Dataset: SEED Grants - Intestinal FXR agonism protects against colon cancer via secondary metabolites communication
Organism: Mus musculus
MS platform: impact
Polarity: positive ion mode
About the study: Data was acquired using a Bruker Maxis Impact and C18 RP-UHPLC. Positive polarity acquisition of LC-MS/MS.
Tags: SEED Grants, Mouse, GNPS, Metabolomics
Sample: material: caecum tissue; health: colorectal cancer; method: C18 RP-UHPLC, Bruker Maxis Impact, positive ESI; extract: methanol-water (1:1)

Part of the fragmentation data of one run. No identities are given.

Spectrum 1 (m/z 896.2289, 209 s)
348.089 : 9
374.065 : 9
390.042 : 100
391.046 : 18
392.036 : 8
408.054 : 31
409.056 : 7
410.061 : 5
534.085 : 41
535.091 : 9
552.098 : 45
553.101 : 13
554.104 : 6
714.150 : 99
715.154 : 25
716.155 : 11
894.231 : 8
896.231 : 49

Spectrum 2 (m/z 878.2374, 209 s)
198.861 : 7
252.942 : 9
374.063 : 7
375.070 : 15
390.045 : 14
392.186 : 9
536.119 : 100
537.121 : 23
596.146 : 8
680.157 : 12
698.168 : 88
699.169 : 24
700.204 : 9
709.480 : 8
716.183 : 8
860.235 : 13
863.271 : 8
878.234 : 85

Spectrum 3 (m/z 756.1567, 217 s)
132.984 : 8
185.080 : 6
187.088 : 8
229.115 : 6
248.080 : 6
276.102 : 8
289.093 : 9
296.098 : 10
341.671 : 6
348.827 : 6
367.121 : 47
368.125 : 9
383.079 : 9
390.045 : 13
398.925 : 6
413.037 : 7
430.033 : 12
756.156 : 100

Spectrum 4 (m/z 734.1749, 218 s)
331.081 : 5
348.086 : 29
349.095 : 6
374.063 : 24
375.067 : 10
390.042 : 100
391.046 : 24
392.045 : 9
408.054 : 58
409.057 : 21
410.053 : 7
534.084 : 22
535.085 : 4
552.092 : 29
553.103 : 8
554.101 : 6
732.170 : 4
734.175 : 54

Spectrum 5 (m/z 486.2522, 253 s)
84.082 : 7
110.089 : 8
133.109 : 6
135.004 : 5
135.117 : 10
155.089 : 6
169.103 : 5
181.126 : 5
197.136 : 5
201.159 : 7
203.175 : 6
227.031 : 5
243.026 : 6
245.158 : 6
317.224 : 5
371.271 : 7
388.285 : 100
389.286 : 29

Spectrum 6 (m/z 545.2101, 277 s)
393.210 : 20
409.176 : 13
411.219 : 48
412.224 : 16
427.187 : 8
428.196 : 8
429.232 : 73
430.232 : 14
447.248 : 40
448.244 : 19
465.247 : 16
466.253 : 8
491.181 : 7
509.183 : 29
510.195 : 9
527.198 : 100
528.200 : 11
545.211 : 30

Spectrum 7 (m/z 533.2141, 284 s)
135.112 : 4
142.939 : 100
163.132 : 4
165.002 : 4
179.011 : 4
215.067 : 4
227.178 : 4
235.169 : 4
243.211 : 4
365.041 : 4
413.264 : 24
414.276 : 7
431.281 : 5
433.258 : 5
434.282 : 6
512.623 : 4
531.198 : 6
533.217 : 11

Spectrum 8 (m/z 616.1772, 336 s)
271.016 : 5
295.124 : 8
301.981 : 5
318.133 : 5
353.967 : 5
395.038 : 5
419.103 : 5
425.900 : 8
457.100 : 5
459.109 : 6
477.338 : 5
496.176 : 5
500.701 : 5
555.165 : 6
557.164 : 60
558.169 : 9
558.212 : 8
616.176 : 100

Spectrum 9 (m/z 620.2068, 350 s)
269.934 : 4
287.946 : 6
289.940 : 7
290.927 : 5
329.954 : 5
331.950 : 9
353.958 : 7
393.968 : 22
413.979 : 14
415.971 : 11
455.986 : 12
457.985 : 6
475.991 : 15
477.990 : 31
540.006 : 100
541.011 : 4
558.019 : 29
620.209 : 10

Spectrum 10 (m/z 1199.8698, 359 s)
197.126 : 2
204.087 : 3
413.268 : 15
414.267 : 4
415.282 : 100
416.286 : 22
417.289 : 7
433.290 : 38
434.291 : 8
437.264 : 3
565.126 : 3
634.012 : 3
667.230 : 2
727.006 : 2
807.577 : 13
809.572 : 4
810.439 : 2
1097.095 : 2

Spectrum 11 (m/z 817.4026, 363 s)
95.087 : 6
107.091 : 6
185.008 : 7
199.027 : 7
202.989 : 9
203.018 : 25
241.035 : 8
297.020 : 6
333.046 : 6
361.038 : 100
362.039 : 13
379.048 : 9
557.944 : 5
601.041 : 5
643.347 : 6
761.006 : 6
815.371 : 5
817.394 : 87

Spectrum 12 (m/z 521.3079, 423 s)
157.050 : 3
183.096 : 4
184.070 : 3
192.966 : 4
193.016 : 4
214.074 : 3
233.085 : 3
236.906 : 3
258.858 : 3
319.190 : 3
323.121 : 3
337.101 : 3
352.014 : 3
442.700 : 3
463.303 : 13
481.333 : 3
498.495 : 3
521.310 : 100

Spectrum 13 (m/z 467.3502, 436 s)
119.084 : 8
133.105 : 6
169.954 : 7
187.148 : 9
190.166 : 8
230.909 : 8
230.927 : 7
239.142 : 7
270.106 : 6
283.019 : 6
307.819 : 6
329.102 : 10
330.885 : 6
338.107 : 6
391.848 : 7
421.824 : 9
449.924 : 6
467.350 : 100

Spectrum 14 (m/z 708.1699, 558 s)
82.945 : 5
160.983 : 7
184.072 : 10
200.858 : 6
223.057 : 5
225.060 : 6
227.038 : 9
284.816 : 9
285.013 : 9
287.010 : 7
356.069 : 12
357.074 : 6
360.034 : 7
367.197 : 6
413.716 : 6
510.004 : 5
622.027 : 6
708.170 : 100

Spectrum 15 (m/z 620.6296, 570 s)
284.814 : 6
289.942 : 8
331.953 : 17
333.955 : 6
353.959 : 7
354.946 : 6
391.973 : 6
393.969 : 23
413.975 : 16
415.974 : 14
455.984 : 17
457.988 : 7
475.991 : 27
477.989 : 48
478.983 : 6
540.005 : 100
541.007 : 12
558.019 : 38

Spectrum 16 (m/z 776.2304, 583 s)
167.055 : 17
223.063 : 29
281.049 : 10
285.006 : 27
297.085 : 8
299.061 : 52
303.014 : 12
341.018 : 12
355.070 : 100
356.068 : 26
357.066 : 16
359.026 : 58
360.025 : 19
361.029 : 8
371.103 : 22
373.092 : 9
374.088 : 9
429.091 : 21

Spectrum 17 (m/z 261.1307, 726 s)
119.056 : 6
121.064 : 10
124.084 : 6
133.152 : 6
135.109 : 5
145.064 : 6
146.069 : 8
148.098 : 5
149.061 : 16
160.050 : 7
160.102 : 6
161.093 : 6
164.106 : 6
176.144 : 5
205.130 : 7
206.099 : 7
218.129 : 11
261.131 : 100

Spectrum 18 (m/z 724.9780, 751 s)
334.812 : 4
434.952 : 3
582.018 : 7
602.014 : 6
637.953 : 8
663.945 : 4
681.949 : 7
683.948 : 18
685.936 : 8
701.887 : 4
701.961 : 100
702.961 : 11
703.961 : 27
704.957 : 4
711.948 : 11
712.958 : 4
713.952 : 11
724.975 : 5
